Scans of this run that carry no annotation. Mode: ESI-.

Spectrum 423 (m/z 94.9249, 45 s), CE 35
70.000 171
79.957 926
94.925 999

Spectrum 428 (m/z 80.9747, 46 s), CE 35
57.931 999
71.950 975
76.582 870

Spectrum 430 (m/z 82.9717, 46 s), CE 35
58.331 994
59.451 910
73.393 876
78.022 999

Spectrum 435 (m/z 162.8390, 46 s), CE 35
70.017 72
94.925 114
119.033 65
144.833 70
162.839 999

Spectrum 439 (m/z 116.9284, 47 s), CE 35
73.029 70
99.925 999
116.928 779

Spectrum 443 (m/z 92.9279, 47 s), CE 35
61.651 258
63.474 269
63.875 269
70.069 287
72.358 315
74.219 281
84.973 285
92.928 999

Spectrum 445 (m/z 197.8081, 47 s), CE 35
160.842 381
162.839 999
197.808 314

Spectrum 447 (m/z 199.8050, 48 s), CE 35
162.839 999
164.836 852
199.805 422

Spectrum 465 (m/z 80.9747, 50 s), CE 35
57.263 931
60.884 999
64.362 940
66.069 889

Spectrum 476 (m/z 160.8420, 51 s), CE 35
74.016 82
84.968 75
92.928 127
116.071 116
147.168 80
160.842 999

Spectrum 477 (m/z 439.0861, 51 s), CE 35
78.959 258
80.963 23
96.922 46
96.960 250
96.969 999
135.889 25
149.984 32
149.991 36
150.000 50
150.007 24
154.940 25
195.811 26
201.116 26
228.028 31
232.985 27
294.048 38
333.872 27
367.031 25
422.060 33

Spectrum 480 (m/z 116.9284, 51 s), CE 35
73.029 51
99.926 999
116.928 818

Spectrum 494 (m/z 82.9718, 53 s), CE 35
55.098 910
57.183 974
66.914 999

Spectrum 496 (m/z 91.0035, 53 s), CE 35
62.630 932
65.758 999
67.082 983
73.624 945
81.326 955

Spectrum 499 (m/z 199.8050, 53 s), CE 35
78.959 21
162.839 999
164.836 843
199.805 424

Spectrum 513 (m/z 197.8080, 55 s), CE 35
160.842 400
162.839 999
197.808 322

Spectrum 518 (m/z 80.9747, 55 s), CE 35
56.475 999
58.913 959

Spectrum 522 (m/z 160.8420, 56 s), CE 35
61.157 85
63.738 88
63.932 107
65.527 123
65.610 86
72.698 82
94.508 93
95.703 96
97.600 95
107.657 86
146.673 97
150.678 84
160.842 999

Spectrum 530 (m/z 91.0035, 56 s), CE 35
51.599 999
54.991 785
60.562 826
75.854 925

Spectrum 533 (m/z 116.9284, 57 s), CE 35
73.029 45
99.926 999
116.928 723

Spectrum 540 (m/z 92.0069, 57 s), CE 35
59.773 777
60.831 875
61.037 894
64.548 972
71.650 908
86.688 999

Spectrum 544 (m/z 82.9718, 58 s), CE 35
56.867 775
57.724 924
61.198 840
67.620 875
69.071 999
79.354 845
80.170 842

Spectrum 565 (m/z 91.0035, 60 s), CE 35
57.132 999
62.352 776
65.239 795
73.023 739
78.837 844
84.205 792
88.800 819

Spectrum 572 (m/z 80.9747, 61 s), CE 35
57.205 850
64.718 765
64.856 999

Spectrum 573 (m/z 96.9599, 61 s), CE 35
78.959 999
79.957 201
96.960 396

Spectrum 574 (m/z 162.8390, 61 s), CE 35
51.707 142
51.737 136
63.196 124
72.547 153
73.371 126
116.364 148
135.154 136
142.094 133
162.839 999

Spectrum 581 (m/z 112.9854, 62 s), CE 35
68.995 999

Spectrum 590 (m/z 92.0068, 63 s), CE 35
56.597 730
58.369 765
65.014 999
66.430 745
66.433 826
72.094 872
73.804 895
89.752 788

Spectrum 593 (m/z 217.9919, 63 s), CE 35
115.003 226
127.870 999
128.878 176
133.014 238
184.160 51

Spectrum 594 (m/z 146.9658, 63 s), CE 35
61.988 999

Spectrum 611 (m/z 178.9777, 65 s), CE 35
53.926 141
53.933 131
72.941 127
90.998 866
108.134 128
112.023 132
129.994 155
134.988 999
147.006 121

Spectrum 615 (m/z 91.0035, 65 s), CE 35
59.658 904
77.019 999
88.820 977

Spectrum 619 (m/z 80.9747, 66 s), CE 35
58.830 986
59.196 988
61.374 999

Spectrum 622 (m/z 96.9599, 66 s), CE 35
78.959 999
79.957 236
96.960 500

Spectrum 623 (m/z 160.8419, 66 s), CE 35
54.268 161
62.945 159
99.298 160
127.540 187
139.841 201
160.842 999

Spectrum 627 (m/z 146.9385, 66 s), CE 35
61.988 999

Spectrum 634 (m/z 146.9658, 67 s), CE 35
61.988 999

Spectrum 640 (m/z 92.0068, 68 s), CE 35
50.118 870
51.797 885
52.861 855
62.010 973
63.376 900
63.562 999
81.327 941
83.818 938

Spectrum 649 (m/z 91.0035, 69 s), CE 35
58.080 846
59.369 869
63.807 881
75.475 999
77.334 771
77.966 899
87.215 777
87.233 939

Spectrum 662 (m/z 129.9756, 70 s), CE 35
54.582 30
56.794 23
61.988 999
75.100 30
77.639 26
80.602 23
84.733 28
103.238 27
104.503 28

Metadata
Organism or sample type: Vibrio cholerae
Acquired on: Thermo Fusion Orbitrap
Method: rp neg
Strain: N16961 background
Material: bacterial cells
Run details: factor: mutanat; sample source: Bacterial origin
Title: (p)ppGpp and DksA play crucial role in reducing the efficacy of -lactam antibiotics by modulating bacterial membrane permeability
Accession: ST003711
